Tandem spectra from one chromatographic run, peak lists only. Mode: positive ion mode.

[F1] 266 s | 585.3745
Mz 585.3732 ab 100; Mz 583.2610 ab 13
Mz 297.1241 ab 8; Mz 561.1150 ab 8
Mz 583.3543 ab 8; Mz 582.3619 ab 8
Mz 164.1143 ab 7; Mz 184.0774 ab 6
Mz 459.0171 ab 6; Mz 518.6876 ab 6
Mz 89.0601 ab 6; Mz 145.1221 ab 6
Mz 166.0617 ab 5; Mz 179.1109 ab 5
Mz 193.1189 ab 5; Mz 467.3614 ab 5
Mz 583.0078 ab 5; Mz 566.3547 ab 5

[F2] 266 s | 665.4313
Mz 665.4259 ab 100; Mz 161.1194 ab 10
Mz 427.0195 ab 9; Mz 316.9128 ab 8
Mz 351.1337 ab 8; Mz 517.0627 ab 8
Mz 512.7805 ab 8; Mz 147.1033 ab 7
Mz 340.2239 ab 7; Mz 103.0711 ab 7
Mz 356.2562 ab 7; Mz 373.2232 ab 7
Mz 628.6417 ab 7; Mz 618.6578 ab 7
Mz 89.0567 ab 6; Mz 463.2468 ab 6
Mz 644.3868 ab 6; Mz 512.7532 ab 6

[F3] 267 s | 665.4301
Mz 665.4287 ab 100; Mz 103.0750 ab 16
Mz 141.1211 ab 6; Mz 290.8691 ab 6
Mz 495.8909 ab 6; Mz 519.3113 ab 6
Mz 89.0601 ab 5; Mz 499.2976 ab 5
Mz 335.2198 ab 5; Mz 439.3248 ab 5
Mz 252.1902 ab 5; Mz 365.9921 ab 5
Mz 455.9722 ab 5; Mz 417.0997 ab 5
Mz 435.3194 ab 5; Mz 621.9920 ab 4
Mz 662.9190 ab 4; Mz 101.0610 ab 4

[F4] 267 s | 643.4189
Mz 643.4124 ab 100; Mz 89.0598 ab 8
Mz 337.1504 ab 7; Mz 639.9070 ab 6
Mz 103.0743 ab 6; Mz 421.2693 ab 6
Mz 594.5093 ab 6; Mz 205.1430 ab 6
Mz 563.1296 ab 6; Mz 606.3873 ab 6
Mz 564.1726 ab 6; Mz 230.1534 ab 6
Mz 362.2839 ab 6; Mz 425.0638 ab 6
Mz 556.1007 ab 6; Mz 355.2395 ab 5
Mz 581.2401 ab 5; Mz 345.1816 ab 5

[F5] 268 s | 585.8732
Mz 585.8755 ab 100; Mz 583.2603 ab 79
Mz 584.3668 ab 70; Mz 297.1224 ab 61
Mz 543.7443 ab 24; Mz 237.0882 ab 21
Mz 275.1891 ab 21; Mz 583.3840 ab 20
Mz 159.1407 ab 20; Mz 175.1007 ab 20
Mz 251.0286 ab 19; Mz 89.0605 ab 19
Mz 247.0722 ab 19; Mz 519.0613 ab 18
Mz 103.0728 ab 18; Mz 115.0733 ab 18
Mz 583.6795 ab 17; Mz 423.2711 ab 17

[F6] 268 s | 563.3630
Mz 563.3597 ab 100; Mz 560.8852 ab 7
Mz 517.3145 ab 7; Mz 561.3838 ab 7
Mz 249.1479 ab 7; Mz 292.1984 ab 6
Mz 495.3625 ab 6; Mz 315.1891 ab 6
Mz 290.8933 ab 6; Mz 122.9816 ab 5
Mz 501.5353 ab 5; Mz 215.1277 ab 5
Mz 255.1470 ab 5; Mz 293.2178 ab 5
Mz 452.0294 ab 5; Mz 424.8007 ab 5
Mz 561.3425 ab 5; Mz 205.2010 ab 5

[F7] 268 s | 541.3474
Mz 541.3455 ab 100; Mz 259.1698 ab 14
Mz 201.1305 ab 11; Mz 275.2539 ab 10
Mz 202.1226 ab 9; Mz 389.1975 ab 9
Mz 338.8887 ab 9; Mz 315.2697 ab 8
Mz 539.3021 ab 8; Mz 115.1104 ab 8
Mz 89.0607 ab 8; Mz 313.0316 ab 7
Mz 331.2096 ab 7; Mz 336.2412 ab 7
Mz 309.0380 ab 7; Mz 403.2022 ab 7
Mz 507.9970 ab 7; Mz 539.3335 ab 7

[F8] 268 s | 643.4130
Mz 643.4116 ab 100; Mz 534.8167 ab 21
Mz 484.2508 ab 9; Mz 116.0835 ab 9
Mz 117.0888 ab 9; Mz 607.7044 ab 7
Mz 169.1207 ab 7; Mz 427.2384 ab 6
Mz 87.0465 ab 6; Mz 297.1257 ab 6
Mz 133.0882 ab 6; Mz 640.3954 ab 6
Mz 468.1536 ab 6; Mz 535.9525 ab 6
Mz 641.4354 ab 6; Mz 583.8008 ab 5
Mz 263.1859 ab 5; Mz 311.2092 ab 5

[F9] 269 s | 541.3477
Mz 541.3459 ab 100; Mz 89.0589 ab 11
Mz 193.1332 ab 10; Mz 539.6662 ab 9
Mz 539.6963 ab 9; Mz 187.1275 ab 7
Mz 115.1133 ab 7; Mz 525.9585 ab 7
Mz 87.0783 ab 7; Mz 263.1512 ab 6
Mz 371.1363 ab 6; Mz 445.2744 ab 6
Mz 203.1702 ab 6; Mz 282.1790 ab 6
Mz 538.8566 ab 6; Mz 345.2189 ab 6
Mz 485.2782 ab 6; Mz 539.2906 ab 5

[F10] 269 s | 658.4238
Mz 658.4153 ab 100; Mz 191.1253 ab 14
Mz 655.9393 ab 11; Mz 89.0608 ab 9
Mz 616.1764 ab 8; Mz 593.6525 ab 8
Mz 655.4016 ab 8; Mz 590.3931 ab 7
Mz 238.1277 ab 7; Mz 281.1581 ab 7
Mz 115.1126 ab 6; Mz 615.1745 ab 6
Mz 610.9879 ab 6; Mz 484.1818 ab 6
Mz 530.1290 ab 6; Mz 550.5822 ab 6
Mz 101.0930 ab 6; Mz 459.3052 ab 6

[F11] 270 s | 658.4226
Mz 658.4169 ab 100; Mz 87.0439 ab 9
Mz 656.4095 ab 8; Mz 614.1674 ab 7
Mz 159.1403 ab 7; Mz 354.8188 ab 6
Mz 616.1635 ab 6; Mz 179.1198 ab 6
Mz 259.1553 ab 6; Mz 89.0596 ab 5
Mz 223.0095 ab 5; Mz 636.0392 ab 5
Mz 215.1403 ab 5; Mz 216.1345 ab 5
Mz 327.2150 ab 5; Mz 231.1168 ab 5
Mz 191.1286 ab 4; Mz 544.1972 ab 4

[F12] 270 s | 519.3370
Mz 519.3312 ab 100; Mz 147.1033 ab 12
Mz 431.1346 ab 11; Mz 307.2283 ab 9
Mz 103.0754 ab 9; Mz 401.7626 ab 9
Mz 238.1397 ab 9; Mz 201.9704 ab 9
Mz 213.1130 ab 9; Mz 480.3267 ab 8
Mz 455.3125 ab 8; Mz 263.1594 ab 8
Mz 280.0489 ab 7; Mz 312.1313 ab 7
Mz 186.1023 ab 7; Mz 435.7266 ab 7
Mz 191.1288 ab 7; Mz 250.9860 ab 7

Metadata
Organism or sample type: Homo sapiens
Acquired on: maXis
Preparation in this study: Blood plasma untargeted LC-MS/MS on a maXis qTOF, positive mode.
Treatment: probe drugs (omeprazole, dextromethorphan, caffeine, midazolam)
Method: LC-MS/MS positive mode maXis
Clinical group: before antibiotics
Time: 030 min after dosing
Material: blood plasma
Title: INN - Drug Metabolism Blood
